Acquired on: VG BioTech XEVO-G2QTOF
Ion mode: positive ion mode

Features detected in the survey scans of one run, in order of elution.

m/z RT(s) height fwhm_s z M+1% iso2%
726.222 166 8.5e2 2 - - -
674.147 166 7.8e2 1 - - -
727.211 166 5.5e2 2 - - -
808.121 166 1.2e3 2 - - -
447.108 166 5.6e2 2 - - -
692.166 166 6.8e2 1 - - -
736.168 166 6.7e2 1 2 70 -
718.124 166 4.6e2 1 - - -
1417.389 166 4.5e2 1 - - -
141.959 166 4.9e2 3 - - -
676.163 166 4.8e2 3 1 27 -
141.958 167 5.6e2 4 - - -
735.651 167 5.1e2 1 - - -
674.157 167 6.8e2 1 - - -
213.075 167 6.0e2 1 - - -
726.231 167 6.0e2 1 - - -
132.045 167 5.3e2 1 - - -
293.167 167 4.9e2 1 - - -
747.154 167 7.0e2 1 - - -
518.155 167 4.9e2 1 - - -
711.198 167 6.9e2 1 - - -
727.200 167 4.6e2 2 - - -
351.141 167 8.9e2 2 - - -
915.293 167 5.8e2 3 - - -
213.077 167 4.5e2 1 - - -
658.144 167 1.1e3 1 - - -
403.154 167 9.1e2 2 - - -
721.248 168 1.4e3 2 1 40 -
674.148 168 5.5e2 1 - - -
808.135 168 5.3e2 2 - - -
911.261 168 1.5e3 1 - - -
345.133 168 9.1e2 3 - - -
721.260 168 7.2e2 1 - - -
759.295 168 7.9e2 2 - - -
327.124 168 4.9e2 1 - - -
659.159 168 1.0e3 4 - - -
146.060 168 1.2e3 3 - - -
159.091 168 7.4e2 3 - - -
196.060 168 4.8e2 2 - - -
912.275 168 1.2e3 2 - - -
674.154 168 6.9e2 1 1 34 -
692.207 168 5.0e2 1 - - -
327.115 168 4.7e2 1 - - -
293.161 168 1.3e3 3 - - -
566.232 169 7.7e2 1 - - -
207.101 169 8.6e2 2 - - -
661.161 169 8.1e2 1 - - -
706.171 169 6.4e2 1 - - -
281.100 169 5.0e2 2 - - -
516.123 169 7.9e2 2 - - -
252.139 169 4.9e2 2 - - -
705.170 169 1.3e3 5 - - -
413.143 169 7.0e2 2 - - -
762.111 169 4.6e2 2 - - -
661.176 170 1.2e3 2 - - -
207.103 170 7.2e2 4 - - -
488.236 170 5.2e2 2 - - -
345.135 170 5.7e2 3 - - -
726.215 170 5.3e2 1 - - -
296.065 170 4.9e2 2 - - -
179.034 170 9.6e2 3 - - -
914.301 170 7.5e2 1 - - -
747.160 171 9.8e2 1 1 28 -
518.137 171 5.6e2 2 - - -
513.106 171 4.8e2 1 - - -
130.964 171 4.5e2 1 - - -
736.157 171 1.3e3 4 1 35 -
454.168 171 6.7e2 1 - - -
382.063 171 5.1e2 3 - - -
499.126 171 1.0e3 2 1 26 -
736.660 171 7.5e2 3 2 59 -
469.113 171 5.8e2 5 1 28 -
1413.355 171 4.9e2 2 - - -
402.577 171 6.2e2 2 - - -
734.648 171 5.9e2 2 2 113 -
1089.748 171 5.5e2 2 2 95 -
747.147 171 6.5e2 2 1 35 -
726.239 171 6.4e2 1 - - -
1417.357 171 1.3e3 1 - - -
693.180 171 5.1e2 1 - - -
706.174 172 9.1e2 2 - - -
224.132 172 6.3e2 1 - - -
712.205 172 5.1e2 3 - - -
723.192 172 4.6e2 1 - - -
1416.378 172 9.4e2 2 - - -
1419.400 172 9.1e2 3 - - -
726.224 172 6.8e2 1 1 37 -
488.129 172 6.8e2 4 - - -
735.646 172 6.5e2 2 - - -
950.326 172 6.2e2 2 - - -
131.048 172 6.1e2 2 - - -
535.147 172 4.6e2 2 - - -
689.173 172 6.8e2 3 - - -
313.071 172 5.5e2 2 - - -
243.143 173 1.5e3 3 - - -
973.339 173 5.9e2 1 - - -
499.118 173 7.9e2 1 - - -
595.253 173 5.9e2 1 1 25 -
518.137 173 5.8e2 1 - - -
735.657 173 7.1e2 2 - - -
706.176 173 6.4e2 1 - - -
448.114 173 4.8e2 2 - - -
973.324 173 7.4e2 1 - - -
402.575 173 6.6e2 3 1 18 -
1415.376 173 1.5e3 4 - - -
517.151 173 6.3e2 1 - - -
224.128 173 1.2e3 3 - - -
747.159 173 6.8e2 3 - - -
736.673 173 5.5e2 1 - - -
178.058 173 8.1e2 3 - - -
659.164 173 5.4e2 4 - - -
735.139 173 5.3e2 1 - - -
513.104 173 5.1e2 3 - - -
1090.254 173 5.0e2 3 - - -
448.123 173 4.5e2 1 - - -
341.064 173 4.5e2 1 - - -
1416.374 174 6.6e2 1 - - -
973.347 174 9.3e2 2 - - -
224.131 174 9.2e2 1 - - -
488.133 174 4.6e2 1 - - -
973.336 174 6.6e2 1 - - -
736.161 174 6.2e2 1 - - -
706.168 174 8.7e2 2 - - -
280.118 174 1.5e3 3 - - -
661.172 174 5.8e2 2 - - -
689.166 174 4.5e2 1 - - -
693.199 175 1.4e3 4 1 23 -
188.073 175 7.6e2 1 - - -
281.122 175 4.9e2 1 - - -
531.112 175 4.5e2 2 - - -
711.191 175 4.8e2 1 - - -
706.175 176 5.1e2 3 - - -
487.123 176 9.5e2 1 - - -
130.967 176 5.5e2 1 - - -
516.131 176 5.6e2 0 - - -
692.167 176 6.6e2 1 - - -
708.173 176 5.7e2 1 - - -
661.172 176 5.3e2 1 - - -
517.132 177 8.5e2 1 - - -
516.122 177 6.1e2 2 - - -
773.219 177 4.5e2 1 1 28 -
189.090 177 8.8e2 3 - - -
147.079 177 8.4e2 2 - - -
710.227 177 6.9e2 1 - - -
666.227 177 5.0e2 2 - - -
188.070 177 4.5e2 1 - - -
692.188 177 1.5e3 2 - - -
822.303 177 1.1e3 2 1 46 -
205.122 177 5.9e2 3 - - -
165.090 177 5.4e2 2 - - -
147.076 178 5.1e2 2 - - -
227.130 178 6.9e2 1 - - -
110.019 178 6.8e2 4 - - -
484.201 178 4.6e2 1 - - -
227.128 178 5.2e2 3 - - -
707.201 178 9.7e2 1 - - -
692.167 178 5.9e2 1 - - -
613.165 179 5.4e2 1 - - -
355.096 179 7.7e2 1 - - -
186.955 179 5.4e2 2 - - -
648.215 179 6.7e2 1 - - -
595.159 179 5.5e2 1 - - -
295.063 179 5.4e2 1 - - -
235.077 180 7.4e2 1 - - -
130.966 180 5.7e2 7 - - -
595.168 180 9.7e2 3 - - -
613.178 180 8.3e2 2 1 37 -
595.243 180 5.4e2 1 - - -
613.170 180 6.5e2 1 - - -
579.210 180 5.0e2 1 - - -
225.149 180 4.6e2 2 - - -
515.118 180 1.4e3 2 - - -
535.142 180 5.9e2 2 1 24 -
273.060 180 4.5e2 3 - - -
579.207 180 8.1e2 3 - - -
648.207 181 7.2e2 2 - - -
266.159 181 5.3e2 3 - - -
658.153 181 1.0e3 3 - - -
595.261 181 1.1e3 2 - - -
595.253 181 1.1e3 2 - - -
365.135 181 7.0e2 2 - - -
692.194 181 5.3e2 2 - - -
347.127 182 8.7e2 3 - - -
493.218 182 6.6e2 1 - - -
517.145 182 5.7e2 1 - - -
365.139 182 8.0e2 1 - - -
447.109 182 5.6e2 1 - - -
661.166 182 5.2e2 2 - - -
443.229 182 7.2e2 2 - - -
236.077 182 5.7e2 2 - - -
517.124 182 5.9e2 1 - - -
120.044 182 4.7e2 2 - - -
443.222 182 6.4e2 1 - - -
454.018 182 5.8e2 1 - - -
270.006 182 5.2e2 1 - - -
130.158 182 4.5e2 3 - - -
197.081 182 7.1e2 2 - - -
270.003 182 5.7e2 1 - - -
601.084 183 7.0e2 1 - - -
1063.292 183 4.6e2 2 - - -
